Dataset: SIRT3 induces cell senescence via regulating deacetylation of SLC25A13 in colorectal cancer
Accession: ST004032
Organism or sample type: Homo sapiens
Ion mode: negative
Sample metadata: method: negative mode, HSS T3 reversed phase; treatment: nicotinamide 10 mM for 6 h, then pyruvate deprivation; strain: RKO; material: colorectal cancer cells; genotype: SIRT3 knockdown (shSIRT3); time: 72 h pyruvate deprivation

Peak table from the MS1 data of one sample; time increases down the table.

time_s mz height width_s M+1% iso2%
534 226.0710 2.3e5 5 - -
534 245.0403 1.7e5 4 - -
534 102.9215 1.6e5 90 - -
535 90.9317 8.7e5 172 - -
535 257.0590 2.5e5 4 - -
535 342.8526 2.1e5 49 - -
535 324.8445 2.0e5 21 - -
535 320.8850 1.9e5 73 - -
535 327.9749 1.5e5 4 - -
536 188.9315 1.2e6 97 - -
536 261.0690 3.4e5 4 - -
536 91.0282 3.0e5 7 - -
536 144.9414 2.9e5 80 - -
536 119.9133 2.7e5 80 - -
536 160.0498 2.2e5 126 - -
536 276.1264 1.9e5 4 - -
536 180.9173 1.8e5 57 - -
537 317.0799 5.7e5 5 - -
537 154.0492 2.5e5 16 - -
537 370.8373 1.9e5 26 - -
537 306.8672 1.9e5 51 - -
538 212.8832 3.0e5 49 - -
538 349.1756 2.5e5 5 - -
538 276.0866 2.4e5 4 - -
538 178.9761 2.4e5 56 - -
538 239.9022 2.2e5 49 - -
538 213.0756 1.7e5 9 - -
539 311.8507 1.6e5 64 - -
539 341.8343 1.5e5 50 - -
539 486.7848 1.5e5 46 - -
540 380.1560 7.1e5 4 20 -
540 122.8923 6.7e5 55 - -
540 213.8696 4.6e5 65 - -
540 329.8083 2.0e5 47 - -
540 343.8186 1.7e5 23 - -
540 404.8445 1.7e5 63 - -
541 259.0206 5.6e5 5 - -
541 168.8853 3.7e5 49 - -
542 434.1949 3.3e5 4 - -
542 222.9121 1.8e5 56 - -
542 209.0441 1.6e5 7 - -
543 118.8979 4.1e5 72 - -
543 215.0911 1.7e5 72 - -
544 243.8979 4.8e5 50 - -
544 337.9956 4.7e5 4 - -
544 353.8470 4.3e5 54 - -
544 130.0855 4.1e5 6 - -
544 226.9076 2.8e5 60 - -
544 355.8481 2.1e5 48 - -
545 306.0753 1.5e6 4 - -
545 216.8755 1.3e6 56 - -
545 87.9234 8.7e5 105 - -
545 559.2055 2.3e5 10 - -
545 359.9946 2.2e5 5 - -
545 318.0268 1.7e5 8 - -
546 207.9171 2.1e6 87 - -
546 470.1584 9.6e5 4 - -
546 194.9227 8.5e5 151 - -
546 258.9147 7.0e5 128 - -
546 195.9045 2.2e5 49 - -
547 226.1071 1.6e6 5 13 -
547 131.0695 1.1e6 6 - -
547 102.9469 8.3e5 95 - -
547 202.1069 8.3e5 6 - -
547 273.0057 4.5e5 4 - -
547 159.8850 2.5e5 39 - -
547 513.1528 2.2e5 7 - -
547 205.9217 1.6e5 63 - -
548 253.0706 8.5e5 5 - -
548 91.0283 3.7e5 19 - -
548 166.0605 3.3e5 114 - -
548 139.0494 2.7e5 112 - -
548 217.1067 2.6e5 4 - -
548 230.1021 1.7e5 11 - -
548 132.0185 1.5e5 109 - -
549 460.1744 5.7e5 6 19 -
549 315.1734 5.1e5 5 - -
549 89.9238 4.2e5 139 - -
549 337.8603 3.3e5 50 - -
549 163.9270 3.2e5 64 - -
549 184.0963 3.1e5 5 - -
549 229.1068 1.5e5 13 - -
550 179.0333 6.9e5 7 - -
550 374.1740 2.7e5 4 - -
551 93.0075 4.9e5 147 - -
551 152.0447 4.5e5 99 - -
551 121.0388 3.6e5 81 - -
551 183.0646 3.5e5 5 - -
551 175.0609 3.5e5 127 - -
551 187.0608 3.1e5 76 - -
551 208.0600 3.0e5 5 - -
551 162.0655 2.5e5 88 - -
551 171.9322 2.2e5 50 - -
551 146.0342 2.1e5 109 - -
551 157.0601 2.0e5 128 - -
551 162.0291 1.9e5 59 - -
552 261.1333 5.2e5 6 - -
552 135.0433 2.8e5 8 - -
554 174.9544 5.7e5 117 - -
554 260.0917 4.5e5 4 - -
